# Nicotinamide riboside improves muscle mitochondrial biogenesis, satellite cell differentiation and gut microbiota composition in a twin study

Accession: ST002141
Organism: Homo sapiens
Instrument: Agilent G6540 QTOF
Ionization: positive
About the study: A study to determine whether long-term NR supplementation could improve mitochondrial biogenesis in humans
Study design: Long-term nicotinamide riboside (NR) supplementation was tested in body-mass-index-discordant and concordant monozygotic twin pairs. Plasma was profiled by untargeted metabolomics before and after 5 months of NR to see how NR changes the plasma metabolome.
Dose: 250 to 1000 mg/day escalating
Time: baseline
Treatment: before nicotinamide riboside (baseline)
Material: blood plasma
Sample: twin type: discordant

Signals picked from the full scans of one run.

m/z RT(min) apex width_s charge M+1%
239.083 9.65 5.2e2 13 - -
419.315 9.66 3.8e2 11 - -
435.321 9.68 1.2e3 12 - -
279.160 9.68 6.8e2 6 - -
310.310 9.69 7.6e2 17 - -
358.369 9.69 4.2e2 12 - -
212.146 9.70 5.0e2 5 - -
496.420 9.70 4.8e2 15 - -
239.147 9.70 4.3e2 7 - -
385.349 9.71 4.2e2 8 - -
195.185 9.73 5.8e2 20 - -
658.509 9.73 3.8e2 14 - -
276.196 9.74 9.4e2 12 - -
212.144 9.74 6.6e2 4 - -
203.064 9.74 5.8e2 19 - -
227.175 9.74 5.7e2 10 - -
90.935 9.74 4.9e2 9 - -
128.082 9.74 3.9e2 4 - -
225.130 9.75 5.4e2 7 - -
413.268 9.75 4.8e2 15 - -
235.095 9.75 4.1e2 6 - -
251.184 9.75 4.0e2 12 - -
119.089 9.76 1.2e3 34 - -
182.985 9.76 1.2e3 17 - -
226.160 9.76 5.1e2 9 - -
114.091 9.78 6.1e2 10 - -
408.366 9.81 6.8e2 9 - -
239.081 9.81 6.2e2 6 - -
211.087 9.82 6.8e2 8 - -
218.985 9.82 3.8e2 9 - -
177.957 9.83 4.3e2 12 - -
129.102 9.83 3.8e2 16 - -
123.055 9.83 3.8e2 4 - -
395.170 9.84 4.3e2 4 - -
139.050 9.85 4.3e2 5 - -
614.485 9.86 4.3e2 10 - -
226.179 9.86 4.0e2 5 - -
243.286 9.86 3.8e2 6 - -
122.054 9.88 1.4e3 24 - -
279.161 9.88 5.5e2 6 - -
336.327 9.89 7.6e2 8 - -
237.234 9.89 4.2e2 7 - -
227.177 9.89 3.9e2 2 - -
209.140 9.90 5.1e2 9 - -
229.201 9.90 4.9e2 12 - -
114.066 9.90 4.6e2 8 - -
208.134 9.92 8.1e2 19 - -
424.364 9.92 5.4e2 18 - -
295.210 9.92 4.4e2 4 - -
112.039 9.93 8.2e2 5 - -
340.353 9.93 6.1e2 22 - -
272.233 9.93 4.4e2 7 - -
384.348 9.94 8.5e2 9 - -
218.983 9.94 6.0e2 10 - -
193.930 9.94 4.6e2 10 - -
225.129 9.98 5.5e2 3 - -
161.070 9.98 4.2e2 5 - -
350.328 9.99 5.6e2 6 - -
395.167 9.99 5.3e2 4 - -
145.985 9.99 5.0e2 20 - -
393.290 10.00 5.2e2 18 - -
428.380 10.00 4.0e2 6 - -
276.197 10.02 7.5e2 5 - -
243.288 10.02 4.9e2 9 - -
325.202 10.03 4.5e2 16 - -
382.377 10.04 1.2e3 9 - -
237.168 10.04 6.8e2 4 - -
157.170 10.04 4.3e2 5 - -
227.174 10.05 7.0e2 9 - -
226.183 10.05 5.9e2 9 - -
272.230 10.05 4.5e2 8 - -
364.336 10.05 4.3e2 9 - -
512.415 10.07 4.5e2 12 - -
123.084 10.08 7.1e2 19 - -
281.197 10.08 6.5e2 12 - -
300.200 10.08 4.6e2 5 - -
336.322 10.09 7.3e2 2 - -
350.323 10.09 4.2e2 9 - -
237.232 10.10 7.0e2 40 - -
424.360 10.10 4.4e2 16 - -
244.191 10.11 1.1e3 6 - -
496.422 10.11 4.2e2 12 - -
584.474 10.12 4.5e2 6 - -
565.568 10.12 4.4e2 12 - -
239.083 10.12 4.4e2 9 - -
172.957 10.15 6.0e2 23 - -
256.174 10.15 5.7e2 8 - -
146.080 10.15 3.8e2 10 - -
419.315 10.15 3.8e2 7 - -
322.286 10.16 4.5e2 10 - -
924.015 10.16 4.2e2 72 - -
218.981 10.16 3.9e2 6 - -
64.015 10.17 7.6e2 9 - -
312.363 10.17 6.1e2 15 - -
199.137 10.17 4.6e2 4 - -
211.087 10.19 4.5e2 26 - -
419.312 10.20 4.1e2 16 - -
350.328 10.21 4.7e2 11 - -
177.957 10.21 4.4e2 12 - -
452.395 10.22 4.2e2 22 - -
